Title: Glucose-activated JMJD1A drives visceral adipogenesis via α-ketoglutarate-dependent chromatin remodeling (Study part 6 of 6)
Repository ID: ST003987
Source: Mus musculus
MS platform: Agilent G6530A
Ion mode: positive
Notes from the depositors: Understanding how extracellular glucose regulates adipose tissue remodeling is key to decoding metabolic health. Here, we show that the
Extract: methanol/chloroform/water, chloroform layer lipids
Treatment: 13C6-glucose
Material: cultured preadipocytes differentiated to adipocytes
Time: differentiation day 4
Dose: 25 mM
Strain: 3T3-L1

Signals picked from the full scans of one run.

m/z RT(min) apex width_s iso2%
774.605 13.29 5.5e2 10 -
101.070 13.29 3.5e2 20 -
109.075 13.29 3.5e2 5 -
807.616 13.29 3.2e2 11 -
607.542 13.29 3.1e2 5 -
595.571 13.30 8.6e2 5 67
604.536 13.30 3.9e2 4 -
470.414 13.30 3.0e2 9 -
827.689 13.31 8.5e2 5 -
605.534 13.31 4.4e2 6 -
188.129 13.31 3.9e2 17 -
311.314 13.31 3.8e2 11 -
611.557 13.31 3.7e2 5 -
606.545 13.31 3.4e2 5 -
312.325 13.32 1.0e3 39 -
806.604 13.32 5.7e2 5 -
239.148 13.32 2.9e2 9 -
282.280 13.32 2.5e2 7 -
556.519 13.33 9.6e2 5 -
558.524 13.33 8.7e2 5 -
560.532 13.33 6.7e2 5 -
150.026 13.33 5.5e2 10 -
185.116 13.33 4.4e2 29 -
114.107 13.33 3.9e2 31 -
127.114 13.33 3.7e2 5 -
127.085 13.33 3.6e2 9 -
744.578 13.33 3.5e2 7 -
435.321 13.33 3.2e2 23 -
733.551 13.33 2.8e2 7 -
139.118 13.33 2.7e2 11 -
436.340 13.34 9.5e2 33 -
261.149 13.34 6.6e2 19 -
557.522 13.34 6.3e2 6 -
559.527 13.34 6.3e2 4 -
342.301 13.34 5.3e2 9 -
561.535 13.34 4.6e2 5 -
444.404 13.34 3.4e2 21 -
549.480 13.34 3.3e2 6 -
800.628 13.35 8.6e2 7 -
565.560 13.35 5.9e2 7 -
155.072 13.35 5.9e2 27 -
365.360 13.35 5.0e2 7 -
562.543 13.35 4.6e2 5 -
448.288 13.35 3.2e2 54 -
509.493 13.35 3.2e2 4 -
183.091 13.35 3.1e2 10 -
506.530 13.35 2.9e2 5 -
595.529 13.36 9.4e2 5 -
393.289 13.36 7.3e2 22 -
342.296 13.36 7.3e2 5 -
127.148 13.36 5.7e2 5 -
102.128 13.36 4.2e2 42 -
852.685 13.36 3.9e2 7 -
770.606 13.36 3.8e2 7 -
625.590 13.36 3.4e2 5 -
506.526 13.36 3.4e2 7 -
746.587 13.36 3.4e2 7 -
519.440 13.37 7.9e2 7 -
339.344 13.37 7.2e2 139 -
776.643 13.37 4.7e2 5 -
424.261 13.37 3.4e2 15 -
869.669 13.37 3.4e2 5 -
125.098 13.37 3.0e2 6 -
396.352 13.37 2.7e2 25 -
747.574 13.37 2.6e2 11 -
868.676 13.38 6.3e2 9 -
645.590 13.38 4.6e2 5 -
684.201 13.38 4.0e2 4 -
472.432 13.38 3.1e2 13 -
685.200 13.38 3.0e2 3 -
172.147 13.40 6.3e2 20 -
311.257 13.40 4.9e2 10 -
538.561 13.40 3.6e2 4 -
830.665 13.40 3.4e2 7 -
282.275 13.40 2.8e2 8 -
774.597 13.40 2.5e2 5 -
732.556 13.41 6.2e2 22 -
776.656 13.41 4.1e2 4 -
583.535 13.41 3.9e2 6 -
127.080 13.41 2.8e2 18 -
974.749 13.41 2.5e2 5 -
832.661 13.41 2.5e2 5 -
281.212 13.42 1.1e3 24 -
535.503 13.42 4.4e2 7 -
584.538 13.42 3.8e2 5 -
644.577 13.42 3.5e2 7 -
824.617 13.42 3.5e2 3 -
419.315 13.42 3.4e2 13 -
856.681 13.42 3.2e2 6 -
585.538 13.42 2.9e2 5 -
803.669 13.43 7.9e2 6 -
798.681 13.43 7.5e2 5 -
604.590 13.43 5.4e2 5 -
780.669 13.43 4.9e2 17 -
700.546 13.43 3.8e2 5 -
570.540 13.43 3.7e2 7 -
684.584 13.43 3.2e2 10 -
114.094 13.43 3.0e2 6 -
241.175 13.43 2.9e2 9 -
366.372 13.44 9.6e2 52 -
